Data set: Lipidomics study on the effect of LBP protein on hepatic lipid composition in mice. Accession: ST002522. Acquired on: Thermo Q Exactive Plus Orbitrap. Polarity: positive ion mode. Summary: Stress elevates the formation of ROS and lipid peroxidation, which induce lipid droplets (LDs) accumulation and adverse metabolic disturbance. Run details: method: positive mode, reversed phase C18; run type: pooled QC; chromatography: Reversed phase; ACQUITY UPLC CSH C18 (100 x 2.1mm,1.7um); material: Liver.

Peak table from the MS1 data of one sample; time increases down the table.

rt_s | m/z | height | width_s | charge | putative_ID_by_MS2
952 | 868.738 | 2.9e8 | 4 | 1 | TG 52:6, C55H94O6 [M+NH4]+
952 | 1276.351 | 1.1e8 | 4 | 1 |
953 | 896.768 | 3.8e9 | 5 | 1 |
953 | 924.797 | 5.8e7 | 4 | - |
953 | 599.503 | 5.3e7 | 5 | 1 |
953 | 224.188 | 4.1e7 | 5 | 2 |
953 | 224.439 | 2.5e7 | 5 | - |
953 | 224.196 | 2.4e7 | 5 | - |
953 | 980.863 | 2.2e7 | 5 | 1 |
953 | 966.847 | 2.0e7 | 5 | 1 |
956 | 920.768 | 3.3e9 | 5 | 1 |
956 | 230.189 | 4.2e7 | 5 | - |
956 | 230.439 | 2.6e7 | 5 | - |
956 | 1004.863 | 2.3e7 | 5 | 1 |
956 | 990.848 | 1.6e7 | 5 | 1 |
958 | 946.783 | 1.4e9 | 7 | 1 |
959 | 806.722 | 2.1e7 | 11 | 1 | TG 47:2, C50H92O6 [M+NH4]+
960 | 832.737 | 5.9e7 | 9 | 1 | TG 49:3, C52H94O6 [M+NH4]+
963 | 858.753 | 3.5e8 | 4 | 1 | TG 51:4, C54H96O6 [M+NH4]+
963 | 972.799 | 1.0e8 | 13 | 1 | TG 60:10, C63H102O6 [M+NH4]+
964 | 844.737 | 3.4e8 | 5 | 1 | TG 50:4, C53H94O6 [M+NH4]+
964 | 884.768 | 2.7e8 | 5 | 1 |
964 | 996.801 | 3.1e7 | 4 | 1 | C65H106NO6+
965 | 948.798 | 5.6e8 | 7 | 1 |
965 | 976.827 | 1.9e7 | 5 | 1 |
966 | 908.768 | 9.1e7 | 5 | 1 | TG 55:7, C58H98O6 [M+NH4]+
966 | 882.753 | 5.3e7 | 8 | 1 | TG 53:6, C56H96O6 [M+NH4]+
967 | 922.783 | 2.3e9 | 5 | 1 |
967 | 1351.370 | 1.1e8 | 4 | 1 |
967 | 1350.370 | 7.2e7 | 4 | - |
967 | 230.692 | 2.5e7 | 6 | 2 |
968 | 794.722 | 1.9e8 | 5 | 1 |
968 | 974.811 | 4.1e7 | 18 | 1 | TG 60:9, C63H104O6 [M+NH4]+
968 | 998.815 | 3.2e7 | 9 | 1 | TG 62:11, C65H104O6 [M+NH4]+
969 | 934.784 | 6.2e7 | 8 | 1 | TG 57:8, C60H100O6 [M+NH4]+
971 | 846.753 | 3.4e9 | 5 | 1 | TG 50:3, C53H96O6 [M+NH4]+
971 | 820.737 | 1.2e9 | 5 | 1 | TG 48:2, C51H94O6 [M+NH4]+
971 | 211.685 | 4.0e7 | 4 | 2 |
971 | 547.471 | 2.7e7 | 5 | 1 | C35H63O4+
971 | 1675.472 | 2.6e7 | 4 | 1 |
971 | 549.487 | 2.6e7 | 5 | 1 | C35H65O4+
971 | 211.936 | 2.4e7 | 4 | - |
971 | 211.691 | 2.0e7 | 5 | - |
971 | 1649.456 | 1.8e7 | 4 | - |
972 | 573.486 | 4.0e7 | 5 | 1 |
972 | 930.846 | 2.6e7 | 5 | 1 |
972 | 1701.486 | 2.3e7 | 4 | 1 |
972 | 916.832 | 1.9e7 | 5 | 1 | C58H110NO6+
974 | 872.769 | 4.9e9 | 7 | 1 |
974 | 575.502 | 5.7e7 | 8 | 1 |
974 | 218.189 | 5.2e7 | 7 | 2 |
974 | 218.196 | 3.2e7 | 7 | 2 |
974 | 218.440 | 3.2e7 | 7 | - |
974 | 1727.503 | 2.7e7 | 5 | 1 |
974 | 218.446 | 1.8e7 | 7 | - |
974 | 855.743 | 1.8e7 | 6 | 1 | C55H98O6 [M+H]+
976 | 599.503 | 4.5e7 | 6 | 1 |
976 | 956.862 | 4.1e7 | 8 | 1 |
976 | 601.519 | 3.4e7 | 9 | - |
976 | 224.700 | 2.0e7 | 10 | - |
976 | 898.783 | 2.9e9 | 10 | 1 | TG 54:5, C57H100O6 [M+NH4]+
976 | 224.692 | 3.3e7 | 8 | 2 |
976 | 942.847 | 2.2e7 | 10 | 1 |
976 | 224.943 | 2.2e7 | 7 | - |
976 | 1753.517 | 1.9e7 | 5 | 1 |
977 | 982.878 | 2.6e7 | 9 | 1 |
979 | 922.783 | 2.4e9 | 5 | 1 |
979 | 896.768 | 1.1e9 | 5 | 1 | TG 54:6, C57H98O6 [M+NH4]+
979 | 230.692 | 2.7e7 | 5 | - |
979 | 230.943 | 1.8e7 | 5 | - |
980 | 577.518 | 2.0e7 | 6 | 1 | C37H69O4+
981 | 1425.389 | 7.4e7 | 3 | 1 |
981 | 1424.388 | 4.7e7 | 3 | - |
981 | 808.738 | 1.8e7 | 5 | 1 |
982 | 948.799 | 5.8e8 | 8 | 1 |
982 | 974.815 | 7.0e7 | 8 | 1 | TG 60:9, C63H104O6 [M+NH4]+
984 | 860.769 | 6.2e8 | 4 | 1 | TG 51:3, C54H98O6 [M+NH4]+
984 | 834.753 | 2.0e8 | 5 | 1 | TG 49:2, C52H96O6 [M+NH4]+
985 | 950.814 | 6.6e8 | 8 | 1 |
986 | 886.784 | 3.8e8 | 7 | 1 | TG 53:4, C56H100O6 [M+NH4]+
986 | 978.840 | 2.2e7 | 8 | 1 |
987 | 924.798 | 2.0e9 | 8 | 1 | TG 56:6, C59H102O6 [M+NH4]+
987 | 912.799 | 1.1e8 | 7 | 1 | TG 55:5, C58H102O6 [M+NH4]+
987 | 231.196 | 2.3e7 | 7 | 2 |
989 | 936.799 | 7.2e7 | 4 | 1 | TG 57:7, C60H102O6 [M+NH4]+
989 | 976.830 | 5.9e7 | 9 | 1 | TG 60:8, C63H106O6 [M+NH4]+
989 | 910.784 | 5.9e7 | 4 | 1 |
989 | 962.815 | 1.7e7 | 5 | 1 | TG 59:8, C62H104O6 [M+NH4]+
991 | 848.769 | 2.3e9 | 6 | 1 | TG 50:2, C53H98O6 [M+NH4]+
991 | 822.753 | 9.3e8 | 4 | 1 | TG 48:1, C51H96O6 [M+NH4]+
991 | 796.738 | 7.7e7 | 4 | 1 | TG 46:0, C49H94O6 [M+NH4]+
991 | 549.487 | 5.0e7 | 4 | - | C35H65O4+
991 | 212.189 | 2.2e7 | 6 | 2 |
991 | 212.195 | 1.6e7 | 7 | - |
992 | 1679.503 | 2.9e7 | 4 | 1 |
992 | 1498.407 | 2.3e7 | 3 | 1 |
992 | 932.861 | 2.0e7 | 9 | 1 |
993 | 575.502 | 7.2e7 | 8 | 1 | C37H67O4+
993 | 1705.520 | 4.2e7 | 8 | 1 |
994 | 874.784 | 4.3e9 | 10 | 1 |
994 | 218.693 | 4.4e7 | 11 | 2 |
994 | 577.518 | 4.1e7 | 16 | 1 | C37H69O4+
994 | 218.699 | 2.9e7 | 9 | 2 |
994 | 218.943 | 2.6e7 | 11 | - |
994 | 218.950 | 1.8e7 | 9 | - |
995 | 601.518 | 7.0e7 | 10 | 1 | C39H70O5 [M+H-H2O]+
995 | 1731.534 | 4.5e7 | 8 | 1 |
995 | 958.878 | 3.8e7 | 10 | 1 |
996 | 944.861 | 2.4e7 | 16 | 1 |
996 | 1757.551 | 2.1e7 | 9 | 1 |
998 | 900.799 | 2.4e9 | 10 | 1 |
998 | 225.196 | 2.5e7 | 10 | 2 |
998 | 603.534 | 2.1e7 | 14 | 1 | C39H71O4+
999 | 912.799 | 3.2e7 | 6 | 1 | TG 55:5, C58H102O6 [M+NH4]+
999 | 874.864 | 2.2e7 | 11 | - |
999 | 225.447 | 1.7e7 | 10 | - |
1000 | 950.815 | 3.5e8 | 5 | 1 |
1000 | 976.830 | 5.5e7 | 6 | 1 | TG 60:8, C63H106O6 [M+NH4]+
1001 | 924.799 | 5.5e8 | 5 | 1 | TG 56:6, C59H102O6 [M+NH4]+
1003 | 836.768 | 1.6e8 | 5 | 1 | TG 49:1, C52H98O6 [M+NH4]+
1003 | 1572.425 | 3.6e7 | 4 | 1 |
1004 | 862.784 | 5.7e8 | 6 | 1 |
1004 | 369.351 | 4.6e7 | 4 | 1 | C27H45+
1004 | 666.618 | 2.9e7 | 3 | 1 | CE 18:2, C45H76O2 [M+NH4]+
1005 | 888.799 | 1.0e9 | 5 | 1 | TG 53:3, C56H102O6 [M+NH4]+
1005 | 914.815 | 2.8e8 | 6 | 1 | TG 55:4, C58H104O6 [M+NH4]+
1006 | 952.829 | 3.8e8 | 9 | 1 | TG 58:6, C61H106O6 [M+NH4]+
1006 | 978.847 | 5.8e7 | 8 | 1 | TG 60:7, C63H108O6 [M+NH4]+
1006 | 938.814 | 2.2e7 | 14 | 1 | TG 57:6, C60H104O6 [M+NH4]+
1007 | 940.829 | 2.2e7 | 6 | 1 |
1008 | 926.814 | 1.3e9 | 5 | 1 | TG 56:5, C59H104O6 [M+NH4]+
1011 | 876.800 | 3.9e9 | 10 | 1 | C55H106NO6+
1011 | 850.784 | 1.5e9 | 5 | 1 |
1011 | 577.518 | 1.4e8 | 5 | 1 | C37H69O4+
1011 | 1735.566 | 5.8e7 | 7 | 1 |
1011 | 219.196 | 4.1e7 | 9 | 2 |
1011 | 219.203 | 2.7e7 | 10 | 2 |
1011 | 219.447 | 2.4e7 | 9 | - |
1012 | 824.769 | 1.2e8 | 6 | 1 |
1012 | 603.534 | 7.6e7 | 9 | 1 | C39H72O5 [M+H-H2O]+
1012 | 1709.551 | 6.2e7 | 5 | 1 |
1012 | 960.893 | 4.3e7 | 8 | 1 |
1012 | 551.503 | 3.1e7 | 6 | 1 | C35H67O4+
1012 | 934.878 | 2.5e7 | 5 | 1 |
1012 | 1683.536 | 2.3e7 | 5 | 1 |
1013 | 946.876 | 2.1e7 | 16 | 1 |
1014 | 902.814 | 2.4e9 | 9 | 1 | TG 54:3, C57H104O6 [M+NH4]+
1014 | 778.764 | 4.1e7 | 7 | 1 |
1014 | 225.700 | 2.6e7 | 9 | 2 |
1014 | 1761.581 | 2.6e7 | 8 | 1 |
1014 | 575.502 | 2.2e7 | 6 | 1 | C37H67O4+
1014 | 601.518 | 1.8e7 | 7 | 1 | C39H70O5 [M+H-H2O]+
1014 | 761.738 | 1.8e7 | 7 | 1 |
1014 | 225.951 | 1.7e7 | 8 | - |
1014 | 986.909 | 1.6e7 | 15 | 1 |
1017 | 928.830 | 3.2e8 | 11 | 1 | TG 56:4, C59H106O6 [M+NH4]+
1017 | 978.846 | 2.5e7 | 5 | 1 | C63H108O6 [M+NH4]+
1017 | 914.813 | 2.0e7 | 5 | - |
1017 | 940.830 | 1.9e7 | 5 | 1 | TG 57:5, C60H106O6 [M+NH4]+
1019 | 952.830 | 7.8e7 | 5 | 1 | TG 58:6, C61H106O6 [M+NH4]+
1019 | 980.861 | 3.0e7 | 10 | 1 | TG 60:6, C63H110O6 [M+NH4]+
1019 | 1721.462 | 2.7e7 | 4 | 1 |
1020 | 954.845 | 1.1e8 | 10 | 1 | TG 58:5, C61H108O6 [M+NH4]+
1021 | 890.815 | 5.6e8 | 6 | 1 | TG 53:2, C56H104O6 [M+NH4]+
1021 | 864.800 | 3.3e8 | 5 | 1 | TG 51:1, C54H102O6 [M+NH4]+
1021 | 838.784 | 3.5e7 | 4 | 1 | TG 49:0, C52H100O6 [M+NH4]+
1021 | 942.846 | 3.2e7 | 7 | 1 | TG 57:4, C60H108O6 [M+NH4]+
1022 | 916.830 | 3.1e8 | 7 | 1 | TG 55:3, C58H106O6 [M+NH4]+
1022 | 860.806 | 2.1e7 | 5 | 1 | C55H106NO5+
1022 | 896.768 | 2.0e7 | 12 | - |
1023 | 899.787 | 1.9e7 | 13 | - |
1025 | 369.351 | 5.2e8 | 4 | 1 | C27H45+
1025 | 1319.231 | 6.1e7 | 4 | 1 |
1025 | 668.633 | 6.0e7 | 4 | 1 | CE 18:1, C45H78O2 [M+NH4]+
1025 | 848.768 | 5.3e7 | 14 | - | TG 50:2, C53H98O6 [M+NH4]+
1027 | 930.845 | 6.1e8 | 7 | 1 |
1028 | 904.830 | 2.0e9 | 6 | 1 |
1028 | 605.550 | 5.8e7 | 5 | 1 | C39H73O4+
1028 | 226.204 | 2.1e7 | 6 | 2 |
1029 | 878.815 | 2.1e9 | 5 | 1 | TG 52:1, C55H104O6 [M+NH4]+
1029 | 852.799 | 3.0e8 | 5 | 1 |
1029 | 956.861 | 5.7e7 | 10 | 1 | TG 58:4, C61H110O6 [M+NH4]+
1029 | 1739.596 | 3.6e7 | 4 | 1 |
1029 | 579.533 | 3.5e7 | 4 | 1 |
1029 | 1765.612 | 2.8e7 | 5 | 1 |
1029 | 219.700 | 2.2e7 | 5 | 2 |
1031 | 962.908 | 1.9e7 | 18 | - |
1031 | 948.892 | 1.7e7 | 13 | - |
1032 | 780.779 | 3.8e7 | 5 | 1 |
1032 | 763.752 | 2.7e7 | 5 | 1 |
1032 | 806.795 | 2.2e7 | 5 | 1 |
1032 | 988.925 | 2.0e7 | 12 | 1 |
1032 | 982.877 | 1.9e7 | 13 | 1 | TG 60:5, C63H112O6 [M+NH4]+
1036 | 892.830 | 1.9e8 | 6 | 1 | TG 53:1, C56H106O6 [M+NH4]+
1036 | 918.846 | 1.7e8 | 6 | 1 | TG 55:2, C58H108O6 [M+NH4]+
1036 | 862.821 | 5.6e7 | 6 | 1 | C55H104O5 [M+NH4]+
1036 | 836.805 | 5.1e7 | 5 | 1 | C53H102O5 [M+NH4]+
1036 | 944.861 | 3.6e7 | 7 | 1 | TG 57:3, C60H110O6 [M+NH4]+
1037 | 866.815 | 3.0e7 | 5 | 1 |
1038 | 888.837 | 2.8e7 | 6 | 1 | C57H110NO5+
1043 | 932.861 | 3.6e8 | 5 | 1 | TG 56:2, C59H110O6 [M+NH4]+
1043 | 958.877 | 1.2e8 | 6 | 1 | TG 58:3, C61H112O6 [M+NH4]+
1043 | 984.893 | 5.5e7 | 5 | 1 | TG 60:4, C63H114O6 [M+NH4]+
1044 | 906.846 | 7.4e8 | 4 | 1 | C57H112NO6+
1044 | 990.940 | 2.6e7 | 4 | 1 |
1044 | 976.925 | 2.0e7 | 4 | 1 |
1045 | 880.829 | 2.4e8 | 5 | 1 | TG 52:0, C55H106O6 [M+NH4]+
1047 | 369.351 | 4.5e7 | 4 | 1 | C27H45+
1049 | 946.877 | 3.0e7 | 7 | 1 | C60H116NO6+
1050 | 920.861 | 3.6e7 | 6 | 1 | C58H114NO6+
1051 | 864.837 | 5.9e7 | 5 | 1 | C55H106O5 [M+NH4]+
1051 | 916.868 | 2.4e7 | 6 | 1 |
1053 | 890.852 | 3.7e7 | 6 | 1 | C57H112NO5+
1053 | 838.821 | 2.2e7 | 5 | 1 | C53H104O5 [M+NH4]+
1055 | 986.909 | 5.4e7 | 7 | 1 | TG 60:3, C63H116O6 [M+NH4]+
1056 | 960.893 | 8.9e7 | 7 | 1 | TG 58:2, C61H114O6 [M+NH4]+
1056 | 934.877 | 6.0e7 | 6 | 1 |
1057 | 908.861 | 5.8e7 | 5 | 1 | TG 54:0, C57H110O6 [M+NH4]+
1062 | 897.772 | 1.9e7 | 31 | - |
1062 | 920.768 | 1.6e7 | 6 | 1 |
1063 | 892.868 | 3.8e7 | 5 | 1 | C57H114NO5+
1063 | 918.884 | 2.6e7 | 6 | 1 |
1065 | 866.853 | 2.1e7 | 5 | 1 |
1068 | 874.784 | 1.7e8 | 21 | 1 |
1068 | 900.798 | 8.2e7 | 21 | 1 |
1068 | 872.769 | 7.8e7 | 30 | 1 |
1068 | 848.768 | 6.4e7 | 31 | 1 | TG 50:2, C53H98O6 [M+NH4]+
1068 | 898.783 | 5.7e7 | 29 | 1 |
1068 | 896.768 | 3.1e7 | 21 | - |
1068 | 922.783 | 2.4e7 | 31 | 1 |
1068 | 988.925 | 2.4e7 | 6 | 1 | C63H122NO6+
1068 | 962.908 | 2.3e7 | 6 | 1 |
1068 | 924.798 | 2.1e7 | 31 | 1 |
1068 | 846.753 | 2.0e7 | 30 | 1 |
1075 | 1066.951 | 1.5e8 | 6 | 1 |
1075 | 1195.123 | 4.8e7 | 5 | 1 |
1075 | 1049.925 | 3.1e7 | 5 | 1 |
1075 | 1151.045 | 2.5e7 | 5 | 1 |
1085 | 1094.982 | 2.3e7 | 9 | 1 |
1086 | 1263.184 | 1.7e8 | 5 | 1 |
1089 | 1066.951 | 1.3e8 | 5 | 1 |
1089 | 1151.045 | 4.0e7 | 5 | 1 |
1089 | 1123.035 | 1.9e7 | 4 | 1 |
1089 | 1049.926 | 1.9e7 | 5 | 1 |
1089 | 793.684 | 1.8e7 | 18 | 1 |
1094 | 1092.967 | 1.9e7 | 5 | 1 |
1095 | 1066.951 | 2.2e8 | 5 | 1 |
1095 | 1151.045 | 1.0e8 | 5 | 1 |
1095 | 1137.030 | 3.2e7 | 5 | 1 |
1096 | 1331.246 | 1.5e8 | 5 | 1 |
1098 | 1125.051 | 2.4e7 | 5 | 1 |
1098 | 1099.036 | 1.7e7 | 5 | 1 |
1104 | 1094.983 | 2.7e7 | 7 | 1 |
1105 | 1399.309 | 5.0e7 | 5 | 1 |
1105 | 1127.066 | 2.1e7 | 5 | 1 |
1147 | 1525.413 | 3.7e7 | 5 | 1 |
1155 | 1527.428 | 2.0e7 | 6 | 1 |
1157 | 1593.476 | 2.4e7 | 5 | 1 |
1157 | 1501.413 | 2.1e7 | 5 | 1 |
1252 | 874.783 | 6.0e7 | 11 | 1 |
1252 | 876.798 | 3.9e7 | 11 | 1 |
1252 | 872.769 | 3.8e7 | 5 | 1 |
1252 | 758.568 | 3.4e7 | 5 | 1 | C42H81NO8P+
1252 | 900.799 | 3.4e7 | 11 | 1 |
1252 | 902.813 | 2.8e7 | 19 | 1 | TG 54:3, C57H104O6 [M+NH4]+
1252 | 898.783 | 2.6e7 | 7 | 1 | TG 54:5, C57H100O6 [M+NH4]+
1252 | 848.768 | 2.1e7 | 11 | 1 | TG 50:2, C53H98O6 [M+NH4]+
1252 | 782.568 | 2.1e7 | 5 | 1 |
1252 | 896.768 | 1.8e7 | 5 | 1 |
1257 | 758.569 | 7.8e7 | 5 | 1 | C42H81NO8P+
1257 | 782.568 | 5.0e7 | 5 | 1 |
1257 | 760.582 | 4.6e7 | 5 | 1 |
1257 | 806.568 | 4.5e7 | 5 | 1 | C46H81NO8P+
1257 | 786.599 | 4.3e7 | 5 | 1 | C44H85NO8P+
1257 | 810.599 | 3.7e7 | 5 | 1 | C46H84NO8P [M+H]+
1257 | 834.599 | 1.7e7 | 5 | 1 | C48H84NO8P [M+H]+
